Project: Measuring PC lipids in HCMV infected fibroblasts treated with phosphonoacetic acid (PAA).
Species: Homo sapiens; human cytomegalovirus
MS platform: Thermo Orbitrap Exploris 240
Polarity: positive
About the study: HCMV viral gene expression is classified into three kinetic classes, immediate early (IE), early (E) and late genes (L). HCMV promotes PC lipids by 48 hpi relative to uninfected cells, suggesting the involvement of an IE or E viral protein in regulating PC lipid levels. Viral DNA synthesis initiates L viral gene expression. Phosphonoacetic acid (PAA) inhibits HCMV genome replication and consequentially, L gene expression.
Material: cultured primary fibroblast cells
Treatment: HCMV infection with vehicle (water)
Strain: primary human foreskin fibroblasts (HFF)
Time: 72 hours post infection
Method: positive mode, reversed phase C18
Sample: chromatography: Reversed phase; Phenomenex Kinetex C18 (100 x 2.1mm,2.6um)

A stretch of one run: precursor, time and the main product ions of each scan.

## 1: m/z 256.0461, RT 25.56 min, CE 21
peakList:
  256.0457: 100
  194.0093: 89
  202.0779: 59
  207.1853: 8
  117.9277: 8
  55.9934: 8
  138.8419: 7

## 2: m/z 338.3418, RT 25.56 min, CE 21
peakList:
  202.0781: 100
  338.3410: 97
  202.9849: 14
  312.6866: 13
  322.0628: 13
  217.0929: 12

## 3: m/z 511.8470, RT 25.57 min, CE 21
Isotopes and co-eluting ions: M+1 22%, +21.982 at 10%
peakList:
  192.8701: 100
  461.7820: 92
  222.0440: 91
  143.1201: 88
  258.0133: 86
  125.0612: 82
  462.9360: 82
  261.9945: 77
  92.9235: 75

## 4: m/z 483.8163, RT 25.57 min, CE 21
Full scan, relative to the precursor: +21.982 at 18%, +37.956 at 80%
peakList:
  203.0855: 100
  102.9691: 17
  424.8385: 16
  417.1942: 15
  375.9880: 15
  185.0807: 15
  188.7747: 15
  102.0469: 14
  196.8213: 13

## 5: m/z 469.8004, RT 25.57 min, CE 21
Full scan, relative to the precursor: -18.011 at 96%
peakList:
  339.1828: 100
  53.0103: 98
  467.3815: 94
  216.8396: 91
  387.3296: 87
  252.7454: 85
  144.8253: 82

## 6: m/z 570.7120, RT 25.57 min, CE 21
peakList:
  570.7148: 100
  290.2336: 90
  98.9787: 87
  409.8590: 77
  97.9461: 74
  298.0198: 74

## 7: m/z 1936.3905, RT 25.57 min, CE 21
peakList:
  280.6007: 100
  465.8618: 100
  280.1198: 90

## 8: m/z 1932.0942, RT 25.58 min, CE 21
peakList:
  368.6673: 100
  640.1569: 95
  1721.6111: 91
  211.7663: 90
  305.3667: 86
  461.1602: 86
  253.8785: 83
  275.2198: 82
  444.2196: 82
  257.7321: 75
  187.8519: 75
  292.3503: 75

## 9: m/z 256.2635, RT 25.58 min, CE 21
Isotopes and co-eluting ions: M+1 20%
peakList:
  256.2634: 100
  194.0092: 8
  109.1204: 1
  89.0789: 1
  113.8797: 1

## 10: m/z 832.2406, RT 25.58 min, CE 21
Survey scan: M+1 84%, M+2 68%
peakList:
  832.2408: 100
  355.0701: 50
  299.0619: 16
  239.0953: 12
  281.0515: 12
  221.0843: 12
  415.0385: 9
  149.0450: 8
  359.0268: 6
  341.0185: 6
  809.3683: 6
  225.0431: 5
  561.5367: 5
  798.8846: 5
  391.8033: 4
  441.4344: 4

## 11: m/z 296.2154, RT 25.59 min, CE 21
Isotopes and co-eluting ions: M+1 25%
peakList:
  296.2153: 100
  207.1855: 46
  125.1074: 25
  90.9767: 22
  159.9093: 6
  249.9776: 5
  210.0027: 5

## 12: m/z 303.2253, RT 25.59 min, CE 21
peakList:
  102.1277: 100
  103.9559: 43
  254.2693: 42
  70.9529: 41

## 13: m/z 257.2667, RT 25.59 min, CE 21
peakList:
  257.2666: 100
  241.8906: 7
  108.0989: 7
  244.2717: 5
  200.0519: 5
  83.9340: 4
  131.1540: 4

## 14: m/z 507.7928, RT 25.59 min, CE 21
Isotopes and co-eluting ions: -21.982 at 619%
peakList:
  330.8443: 100
  507.7922: 62
  79.0393: 21
  438.0284: 19
  226.0364: 18
  287.0988: 17
  245.2526: 16
  356.1757: 16
  76.9809: 16
  230.2558: 16
  310.1091: 15

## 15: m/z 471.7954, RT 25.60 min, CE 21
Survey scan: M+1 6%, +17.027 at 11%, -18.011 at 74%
peakList:
  203.0850: 100
  471.7948: 97
  408.7884: 80
  363.7908: 78
  318.7923: 37
  453.7855: 30
  426.7979: 24
  381.8004: 22
  303.3407: 15
  385.3466: 15
  454.7861: 14
  105.0778: 14
  265.0143: 13
  140.1024: 13
  275.2196: 12

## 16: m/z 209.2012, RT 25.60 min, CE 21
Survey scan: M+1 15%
peakList:
  209.2011: 100
  149.0230: 3
  49.0253: 2

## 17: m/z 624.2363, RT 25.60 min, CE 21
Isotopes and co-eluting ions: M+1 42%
peakList:
  624.2365: 100
  221.0841: 49
  295.1031: 48
  225.0428: 32
  340.2438: 30
  369.1214: 24

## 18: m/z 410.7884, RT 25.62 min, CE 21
peakList:
  289.2458: 100
  53.9950: 94
  75.9440: 87
  257.8567: 84

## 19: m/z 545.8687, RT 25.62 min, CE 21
peakList:
  203.0855: 100
  149.5072: 17
  105.4101: 16
  140.6831: 16
  72.2248: 16
  159.5801: 16
  75.6548: 16
  74.8191: 15
  393.4388: 15

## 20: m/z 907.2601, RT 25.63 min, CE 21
peakList:
  203.0855: 100
  877.5037: 20
  638.1102: 18
  628.5291: 17
  431.0831: 15
  200.0372: 15
  132.0877: 14
  349.9506: 14
  198.9740: 14
  359.0298: 13

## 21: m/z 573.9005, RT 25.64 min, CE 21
peakList:
  329.2458: 100
  537.1179: 89
  352.1533: 86
  246.7746: 79
  129.1272: 78
  133.1099: 77
  330.9305: 75
  140.0260: 69

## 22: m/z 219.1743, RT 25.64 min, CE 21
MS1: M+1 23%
peakList:
  219.1742: 100
  203.0849: 40
  149.1330: 8
  62.0285: 8
  60.0567: 7
  48.9316: 7
  173.8092: 6
  72.0684: 6
  64.8824: 6

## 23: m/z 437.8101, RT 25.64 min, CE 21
peakList:
  203.0851: 100
  316.7970: 28
  69.8850: 21
  227.0879: 18
  257.8477: 18
  180.7953: 18
  320.3082: 18
  214.9747: 17
  218.1394: 17
  333.9769: 17

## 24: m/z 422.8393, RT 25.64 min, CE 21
peakList:
  203.0852: 100
  422.8390: 23
  337.6570: 19
  234.0813: 18
  352.7141: 18
  55.0450: 17
  235.9936: 17
  82.0324: 17
  374.8840: 16
  77.0985: 16

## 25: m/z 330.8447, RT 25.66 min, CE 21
peakList:
  203.0854: 100
  330.8452: 71
  95.9887: 21
  117.0850: 20
  82.9914: 18
  96.1263: 17
  50.9039: 17

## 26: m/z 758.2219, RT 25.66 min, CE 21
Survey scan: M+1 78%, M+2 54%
peakList:
  758.2214: 100
  299.0616: 35
  184.0733: 24
  359.0280: 17
  355.0703: 15
  429.0876: 12
  415.0338: 12
  281.0511: 11
  503.1064: 10
  221.0847: 7
  167.0555: 7
  149.0451: 6
  225.0422: 5
  344.9764: 5
  341.0179: 5
  239.0947: 5
  202.0899: 3
  285.0101: 3
  91.0574: 2
  750.9265: 2

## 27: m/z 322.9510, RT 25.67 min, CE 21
peakList:
  203.0853: 100
  281.9122: 89
  322.9512: 67
  280.9034: 22
  136.0135: 19
  266.1561: 19
  263.9019: 18
  311.0228: 17
  162.9702: 17
  52.0253: 17
  123.9710: 17
  54.8996: 16

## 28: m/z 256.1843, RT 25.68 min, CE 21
peakList:
  256.1842: 100
  194.0091: 10
  65.0052: 2
  67.9158: 1
  57.9584: 1

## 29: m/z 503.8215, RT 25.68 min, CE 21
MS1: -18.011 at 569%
peakList:
  212.9598: 100
  169.1469: 94
  176.0922: 87
  317.7426: 85

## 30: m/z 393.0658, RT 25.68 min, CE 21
peakList:
  203.0859: 100
  149.0232: 49
  248.9139: 38
  308.9721: 31
  290.9621: 24
  393.0670: 21
  234.1682: 19
  273.9584: 19
  302.8182: 19
  180.9587: 16

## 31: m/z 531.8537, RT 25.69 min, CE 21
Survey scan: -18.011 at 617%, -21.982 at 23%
peakList:
  203.0850: 100
  149.9619: 15
  97.0638: 15
  339.3440: 14
  520.6287: 14
  70.9109: 14
  384.1750: 13

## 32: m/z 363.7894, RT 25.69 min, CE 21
peakList:
  158.9645: 100
  103.1131: 92
  363.7915: 85
  120.0388: 83
  245.1173: 81
  261.3066: 81
  341.9775: 74
  67.8819: 72

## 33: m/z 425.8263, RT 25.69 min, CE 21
peakList:
  203.0856: 100
  363.7896: 30
  116.9671: 15
  175.2056: 15
  382.1433: 14
  58.0252: 13
  51.9536: 13

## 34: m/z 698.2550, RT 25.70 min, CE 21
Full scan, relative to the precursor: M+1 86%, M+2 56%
peakList:
  698.2544: 100
  239.0951: 39
  221.0845: 36
  369.1218: 28
  295.1028: 25
  149.0452: 21
  225.0437: 21
  276.3270: 16
  299.0606: 15
  271.7720: 14
  234.9703: 14
  505.4810: 14
  675.8316: 13
  93.9989: 13
  505.5284: 13
  104.8892: 12
  354.7879: 12
  131.0071: 12

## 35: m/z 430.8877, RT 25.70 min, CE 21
peakList:
  158.9642: 100
  98.9844: 60
  430.8878: 58
  208.9536: 53

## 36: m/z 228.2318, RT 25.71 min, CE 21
peakList:
  228.2322: 100
  65.8208: 6
  96.6487: 6
  60.5477: 5
  57.8864: 5
  120.4855: 5
  76.4876: 5
  72.8484: 5
  116.4258: 5
  115.4819: 5

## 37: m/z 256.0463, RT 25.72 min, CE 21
peakList:
  256.0456: 100
  194.0093: 76
  203.0852: 44
  167.0460: 9
  60.8948: 9
  172.2164: 8
  189.9202: 8
  203.2319: 7

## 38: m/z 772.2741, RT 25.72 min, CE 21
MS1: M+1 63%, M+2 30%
peakList:
  203.0855: 100
  547.2728: 16
  381.4178: 15
  285.9766: 15
  368.4531: 14
  381.3817: 13

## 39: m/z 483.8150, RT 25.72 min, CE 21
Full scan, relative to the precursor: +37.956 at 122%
peakList:
  345.0691: 100
  226.2258: 97
  118.8807: 97
  392.8955: 97
  301.3545: 95

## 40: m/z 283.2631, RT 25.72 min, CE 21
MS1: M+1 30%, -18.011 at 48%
peakList:
  283.2628: 100
  89.0596: 46
  93.8992: 44
  249.9724: 43
  276.8169: 42
